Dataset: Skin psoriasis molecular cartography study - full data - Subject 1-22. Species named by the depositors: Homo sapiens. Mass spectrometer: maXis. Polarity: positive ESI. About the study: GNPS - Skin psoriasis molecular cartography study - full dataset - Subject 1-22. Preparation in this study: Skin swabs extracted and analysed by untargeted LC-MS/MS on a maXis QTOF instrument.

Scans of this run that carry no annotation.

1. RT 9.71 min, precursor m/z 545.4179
184.9031;0.10
226.9543;0.13
227.2068;0.10
233.1162;0.43
233.1605;0.09
234.1128;0.08
251.1269;0.08
261.1521;0.14
263.1606;0.13
275.1984;0.08
337.1036;0.08
349.3045;0.09
352.7982;0.08
481.3902;0.10
496.7506;0.08
543.3937;0.21
543.8852;0.08
545.4166;1.00

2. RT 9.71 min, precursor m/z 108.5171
100.0153;1.00

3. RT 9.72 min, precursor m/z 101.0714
101.0697;1.00

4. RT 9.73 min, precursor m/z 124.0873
90.8666;0.07
91.0562;0.06
124.0864;1.00

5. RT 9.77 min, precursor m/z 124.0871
123.0916;0.08
123.9616;0.15
124.0436;0.06
124.0872;1.00

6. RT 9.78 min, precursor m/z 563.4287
151.1569;0.32
158.9624;0.25
168.0379;0.24
196.9995;0.22
226.9639;0.25
231.0734;0.21
265.1927;0.30
279.1565;0.22
318.8163;0.23
352.8053;0.26
378.7966;0.35
386.7893;0.20
429.3836;0.27
433.2687;0.23
496.7545;0.22
554.0244;0.20
561.3995;0.33
563.4299;1.00

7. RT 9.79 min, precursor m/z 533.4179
90.9821;0.16
95.0756;0.12
159.9706;0.13
171.1379;0.28
223.1198;0.14
226.9509;0.25
245.0588;0.17
249.1533;0.14
251.0451;0.13
275.1882;0.13
283.2622;0.27
284.2695;0.13
362.9402;0.18
364.1797;0.12
391.2042;0.15
397.7505;0.12
530.3820;0.18
533.4184;1.00

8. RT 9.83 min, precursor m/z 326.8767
90.9772;0.96
104.0085;0.39
120.9936;0.30
142.9370;0.39
158.9633;1.00
184.8891;0.31
190.0250;0.43
190.9002;0.29
244.8965;0.45
261.1031;0.29
261.8856;0.33
279.9051;0.81
280.8591;0.33
281.8962;0.39
284.9082;0.36
287.3158;0.40
302.9285;0.38
309.1640;0.27

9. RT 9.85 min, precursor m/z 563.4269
168.0326;0.14
190.0170;0.14
226.9307;0.15
232.0715;0.12
233.1174;0.14
250.2234;0.12
261.1740;0.13
281.2860;0.12
295.0947;0.12
305.1611;0.14
326.8885;0.15
362.9474;0.13
435.2029;0.13
497.3983;0.13
545.4057;0.12
561.4072;0.17
561.5107;0.13
563.4290;1.00

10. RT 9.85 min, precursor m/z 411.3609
80.9481;0.15
107.9666;0.17
175.1439;0.15
184.8838;0.13
209.0449;0.10
240.9035;0.14
243.1763;0.21
243.9457;0.16
244.8999;0.14
268.1563;0.13
295.1015;0.18
326.7735;0.12
366.2689;0.11
393.0658;0.15
396.3875;0.12
409.1982;0.12
409.4878;0.15
411.3613;1.00

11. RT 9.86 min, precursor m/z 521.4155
176.1003;0.16
184.8919;0.16
190.9094;0.13
191.9070;0.16
212.0883;0.17
216.9238;0.18
226.9457;0.16
252.8688;0.14
256.9600;0.18
280.1136;0.16
318.9154;0.15
323.9085;0.21
381.3318;0.26
385.9839;0.16
481.5244;0.16
507.4044;0.19
519.3962;0.28
521.4189;1.00

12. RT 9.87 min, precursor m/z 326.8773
90.9753;1.00
116.9672;0.19
158.9658;0.78
159.9657;0.31
190.0227;0.26
191.8109;0.16
191.9651;0.24
193.8703;0.32
199.9852;0.26
210.8801;0.23
243.8840;0.27
260.8564;0.16
261.8931;0.20
279.9077;0.16
284.9105;0.23
289.1998;0.21
290.7231;0.21
325.1985;0.18

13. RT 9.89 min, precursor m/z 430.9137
90.9809;0.44
91.9117;0.18
98.9663;0.34
122.0458;0.24
129.9827;0.20
158.9681;0.28
160.9679;0.38
179.2033;0.28
226.9545;1.00
227.9564;0.54
287.9941;0.22
344.7713;0.29
363.0350;0.19
369.8544;0.21
384.8020;0.26
428.3463;0.19
429.3088;0.22
429.3838;0.24

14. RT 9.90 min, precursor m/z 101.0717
89.0076;0.15
101.0721;1.00

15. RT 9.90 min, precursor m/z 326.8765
90.9757;0.35
91.9842;0.42
158.9655;1.00
159.9657;0.46
172.9961;0.22
207.1468;0.30
222.9150;0.35
234.8937;0.37
240.9003;0.43
253.9071;0.20
261.8960;0.96
263.9091;0.36
272.1529;0.38
279.9070;0.78
281.9035;0.27
284.8115;0.32
325.1982;0.43
325.3274;0.29

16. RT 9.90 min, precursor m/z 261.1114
90.9745;0.77
125.1020;0.56
175.1126;0.53
180.9479;1.00
185.9018;0.65
201.1311;0.68

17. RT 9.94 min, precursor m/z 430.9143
90.9809;0.28
158.9624;0.48
180.8114;0.18
226.9158;0.06
226.9507;1.00
227.2843;0.04
267.0865;0.13
294.9374;0.16
320.8497;0.16
362.2321;0.20
362.9400;0.23
364.9728;0.13
365.0184;0.13
411.8366;0.15
426.0696;0.12
429.2351;0.21
429.3339;0.11

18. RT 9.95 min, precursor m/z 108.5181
89.0169;0.19
89.9496;0.18
96.0121;0.23
98.0125;1.00
98.0900;0.07
98.1176;0.12
101.0057;0.09
106.0152;0.21

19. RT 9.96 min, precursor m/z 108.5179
77.9958;0.07
79.0191;0.09
87.0035;0.14
88.8744;0.06
89.0056;0.07
89.9647;0.08
92.8824;0.05
92.9475;0.07
96.0076;0.06
97.0062;0.06
97.0312;0.08
97.9778;0.06
98.0139;1.00
98.9622;0.05
100.0154;0.13
101.0131;0.08
104.0390;0.07
106.0132;0.09

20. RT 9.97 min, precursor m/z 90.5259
78.9997;0.10
79.0170;0.43
86.9397;0.07
87.0046;0.10
87.9659;0.07
87.9937;0.09
88.0230;1.00
89.0000;0.09
89.0245;0.10

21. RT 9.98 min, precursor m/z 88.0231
79.1783;0.15
79.2207;0.06
79.2809;0.10
79.5183;0.38
81.0233;0.26
88.0226;1.00

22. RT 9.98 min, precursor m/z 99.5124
74.9363;0.17
78.9976;0.10
79.0166;0.25
79.9994;0.12
82.8896;0.10
87.0040;0.29
88.0044;0.19
88.0231;1.00
88.9996;0.08
91.9497;0.08
96.0062;0.25
97.0104;0.75
97.0288;0.52
98.0079;0.32

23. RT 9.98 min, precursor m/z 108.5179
79.0156;0.17
85.0134;0.31
87.0033;0.87
89.9476;0.35
90.9479;0.29
95.0135;0.42
96.0094;1.00
96.9905;0.38
97.9325;0.30
98.0125;0.73
98.1195;0.17
99.0017;0.18
100.0151;0.41
101.0796;0.31
101.9408;0.27
105.0162;0.43

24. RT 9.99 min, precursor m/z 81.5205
79.0163;1.00

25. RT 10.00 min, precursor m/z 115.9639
93.4984;0.34
103.5104;1.00
105.5224;0.48
115.9650;0.65

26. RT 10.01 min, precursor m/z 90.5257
74.9328;0.11
79.0180;0.26
87.0041;0.56
88.0227;1.00
